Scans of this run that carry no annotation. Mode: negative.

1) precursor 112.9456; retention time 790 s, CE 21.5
59.0488 1
68.9942 100

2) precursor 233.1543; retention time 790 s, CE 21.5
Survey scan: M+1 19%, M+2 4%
51.4150 2
57.5815 2
58.1240 1
65.3392 1
70.1784 11
70.1826 4
86.6580 2
91.3260 2
224.2665 2
233.1542 100

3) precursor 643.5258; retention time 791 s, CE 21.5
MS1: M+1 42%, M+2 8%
68.9942 13
112.9841 100

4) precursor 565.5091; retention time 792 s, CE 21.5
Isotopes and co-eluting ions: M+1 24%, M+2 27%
61.9077 21
71.1878 100
94.2700 19
144.6812 22
166.6939 20
213.6839 21
247.0157 19

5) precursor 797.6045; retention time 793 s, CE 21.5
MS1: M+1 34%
81.9559 6
82.9054 2
95.1086 3
241.2165 24
288.2925 71
360.4019 3
466.2957 5
648.8367 3
734.1273 3
737.5836 100

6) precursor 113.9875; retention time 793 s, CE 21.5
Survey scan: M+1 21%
68.9942 100
69.9975 80
71.0720 9
71.0763 16
113.9875 18

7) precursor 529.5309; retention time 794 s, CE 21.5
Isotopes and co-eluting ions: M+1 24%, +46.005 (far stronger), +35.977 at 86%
223.2057 1
240.2330 4
241.2171 3
244.2654 4
266.2488 13
270.2822 5
282.2431 2
305.3206 1
481.5124 2
497.5055 3
499.5225 5
513.3113 1
529.5325 100

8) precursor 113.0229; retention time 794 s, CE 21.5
59.0487 1
68.9942 100

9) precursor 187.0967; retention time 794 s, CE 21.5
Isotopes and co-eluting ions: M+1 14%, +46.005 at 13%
70.9319 4
125.0959 39
158.8921 6
159.8924 9
187.0967 100

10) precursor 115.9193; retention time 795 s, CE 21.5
99.9242 11
115.9193 100

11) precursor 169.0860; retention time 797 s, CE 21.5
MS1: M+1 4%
71.0486 6
125.0957 100
136.0598 5
169.0862 27

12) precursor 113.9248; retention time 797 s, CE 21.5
66.9902 3
68.9942 100
69.9975 85
70.8975 19
97.9300 7
113.9248 62

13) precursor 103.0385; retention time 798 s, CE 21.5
57.0330 100
59.0485 24
61.9436 11
100.9245 17
103.0385 27

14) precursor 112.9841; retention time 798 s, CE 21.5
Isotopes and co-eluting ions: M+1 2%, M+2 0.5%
59.0487 1
68.9942 100
112.9841 10

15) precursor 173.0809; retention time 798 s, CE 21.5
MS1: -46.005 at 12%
111.0799 50
116.9269 17
173.0807 100

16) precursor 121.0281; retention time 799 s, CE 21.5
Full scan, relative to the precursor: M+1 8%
55.8999 2
70.8815 12
94.0284 2
99.8934 2
112.8599 2
121.0280 100

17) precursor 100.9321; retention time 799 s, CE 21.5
52.2868 2
70.7891 6
70.7934 9
73.1631 2
100.9321 100

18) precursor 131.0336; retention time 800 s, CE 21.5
85.0644 50
87.0435 89
90.1097 30
99.9240 58
113.9249 100
118.0357 36
131.0334 59

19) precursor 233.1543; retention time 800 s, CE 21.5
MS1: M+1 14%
114.8650 2
154.8383 1
188.9415 2
219.9357 2
233.1542 100

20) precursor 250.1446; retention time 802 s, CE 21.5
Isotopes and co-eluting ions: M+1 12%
66.0161 4
67.9930 4
120.0984 4
134.1184 4
209.0463 4
248.0629 5
250.1443 100

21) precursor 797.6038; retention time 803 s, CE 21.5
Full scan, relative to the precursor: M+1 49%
81.9561 5
217.0310 1
241.2169 25
287.2861 1
288.2924 75
466.2918 7
531.7851 1
737.5829 100

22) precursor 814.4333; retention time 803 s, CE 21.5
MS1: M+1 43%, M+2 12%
58.9148 4
141.9584 7
162.8360 5
196.0677 4
196.8957 4
255.2353 4
268.7217 4
276.7556 4
279.2333 8
354.6824 4
652.7361 5
754.3879 29
796.4195 15
814.4323 100

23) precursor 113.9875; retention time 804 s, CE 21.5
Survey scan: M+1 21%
68.9942 100
69.9975 89
70.8975 34
113.9875 12

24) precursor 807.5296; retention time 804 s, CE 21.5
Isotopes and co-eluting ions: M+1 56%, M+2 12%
74.0923 2
355.8944 2
356.7356 3
384.0490 2
593.5950 2
627.5155 3
807.5289 100

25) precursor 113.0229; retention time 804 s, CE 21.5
68.9942 100
70.9146 1

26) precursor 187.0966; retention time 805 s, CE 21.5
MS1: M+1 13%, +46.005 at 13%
125.0958 41
142.8968 8
143.8971 9
158.8912 8
159.8925 12
161.9153 4
187.0966 100

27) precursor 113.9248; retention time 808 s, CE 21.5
68.9942 100
69.9975 99
70.8783 27
71.8893 6
96.0750 5
97.9298 7
113.9248 86

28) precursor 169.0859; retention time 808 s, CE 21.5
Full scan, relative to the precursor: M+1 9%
71.0486 10
107.9923 6
125.0957 100
169.0861 32

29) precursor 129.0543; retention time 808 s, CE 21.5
52.2890 18
60.7193 21
67.3316 22
71.1859 100
71.1898 43
74.7363 20
78.7078 18
82.9543 18
85.0279 50
106.3414 22

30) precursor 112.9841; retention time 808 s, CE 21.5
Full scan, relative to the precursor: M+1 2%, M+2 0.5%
59.0487 1
68.9942 100
112.9841 10

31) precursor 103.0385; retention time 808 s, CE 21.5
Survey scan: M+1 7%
57.0330 100
59.0486 21
60.2443 17
66.3707 16
97.2633 20
97.2688 31
103.0385 42

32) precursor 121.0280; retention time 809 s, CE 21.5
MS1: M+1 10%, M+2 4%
70.7665 10
70.7707 7
84.8412 2
121.0281 100

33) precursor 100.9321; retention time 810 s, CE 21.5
70.9040 2
72.8877 2
100.9321 100

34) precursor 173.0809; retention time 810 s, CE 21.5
111.0801 55
116.9266 9
124.1339 9
149.9855 9
173.0808 100

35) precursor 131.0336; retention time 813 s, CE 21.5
85.0643 60
87.0435 70
99.9244 66
105.0178 41
113.9245 100

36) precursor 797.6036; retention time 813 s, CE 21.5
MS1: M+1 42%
81.9557 7
193.8421 7
219.0523 10
241.2156 12
250.8332 6
269.6988 6
288.2926 86
524.9097 6
534.2914 6
737.5829 100
747.4708 6

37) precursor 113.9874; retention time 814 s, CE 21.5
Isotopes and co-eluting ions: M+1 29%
68.9941 90
69.9975 100
82.0456 8
113.9873 13

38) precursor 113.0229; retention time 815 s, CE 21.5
59.0487 1
68.9942 100

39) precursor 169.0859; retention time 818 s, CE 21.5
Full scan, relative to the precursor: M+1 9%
70.1046 6
85.9653 5
125.0127 6
125.0958 100
169.0858 39

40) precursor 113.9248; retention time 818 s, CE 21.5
68.9942 100
69.9976 85
70.9178 28
113.9248 51

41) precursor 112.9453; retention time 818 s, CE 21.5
68.9942 100

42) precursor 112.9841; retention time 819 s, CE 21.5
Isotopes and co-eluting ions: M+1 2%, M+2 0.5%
59.0487 1
68.9942 100
112.9841 10

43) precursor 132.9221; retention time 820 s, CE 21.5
100.9319 5
115.9193 100
116.9192 6
132.9220 21

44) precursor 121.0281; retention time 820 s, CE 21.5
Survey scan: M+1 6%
62.1078 2
71.1855 13
77.2009 2
112.5487 3
121.0280 100

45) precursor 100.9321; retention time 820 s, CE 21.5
99.9243 35
100.9246 32
100.9321 100
101.0228 3

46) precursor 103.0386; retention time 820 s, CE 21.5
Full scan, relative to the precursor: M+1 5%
57.0330 100
59.0487 23
61.0490 15
83.0477 13
103.0386 28

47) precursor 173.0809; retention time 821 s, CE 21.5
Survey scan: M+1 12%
59.0122 17
99.9241 9
111.0803 47
116.9270 8
173.0809 100

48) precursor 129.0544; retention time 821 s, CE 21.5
50.3467 20
69.2241 24
71.1845 100
72.7674 21
74.9047 23
85.0279 28
103.6071 19
127.2781 21
129.0532 22

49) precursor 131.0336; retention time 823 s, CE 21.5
60.0504 29
85.0644 58
87.0436 100
99.9246 32
113.9247 72
131.0335 54

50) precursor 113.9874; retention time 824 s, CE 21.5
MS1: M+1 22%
68.9942 93
69.9975 100
70.8923 31
79.0040 5
97.9296 9
113.9875 20

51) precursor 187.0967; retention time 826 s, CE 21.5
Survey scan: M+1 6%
50.9621 3
59.0123 3
102.1289 3
125.0958 44
143.8974 6
159.8925 6
187.0966 100

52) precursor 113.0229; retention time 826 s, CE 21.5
68.9942 100

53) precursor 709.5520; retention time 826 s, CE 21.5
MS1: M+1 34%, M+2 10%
54.9469 3
149.0850 3
241.2172 39
288.2925 100
438.2619 5
476.5618 3
709.5516 49

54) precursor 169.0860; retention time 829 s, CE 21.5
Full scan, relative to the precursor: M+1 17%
60.0406 5
71.0487 8
125.0958 100
169.0859 37

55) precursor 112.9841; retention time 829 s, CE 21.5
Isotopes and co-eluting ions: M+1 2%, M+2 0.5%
59.0487 1
68.9942 100
70.5973 2
112.9841 11

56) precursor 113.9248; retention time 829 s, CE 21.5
54.0296 4
68.9942 96
69.9976 100
70.9161 23
97.9297 8
113.9248 63

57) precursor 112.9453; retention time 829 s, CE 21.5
59.0487 1
68.9942 100

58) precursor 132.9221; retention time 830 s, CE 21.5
53.9937 1
100.9320 4
115.9193 100
116.9191 5
132.9221 22

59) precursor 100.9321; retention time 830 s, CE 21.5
69.9120 2
100.9321 100

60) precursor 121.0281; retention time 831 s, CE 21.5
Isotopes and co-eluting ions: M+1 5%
51.0396 2
65.9405 2
121.0281 100

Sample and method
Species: Solanum lycopersicum
Mass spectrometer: Thermo Q Exactive Plus Orbitrap
Strain: Moneymaker
Treatment: hypoxia (48 h waterlogging)
Extract: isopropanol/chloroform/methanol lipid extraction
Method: C30 reversed phase, negative mode
Material: roots
This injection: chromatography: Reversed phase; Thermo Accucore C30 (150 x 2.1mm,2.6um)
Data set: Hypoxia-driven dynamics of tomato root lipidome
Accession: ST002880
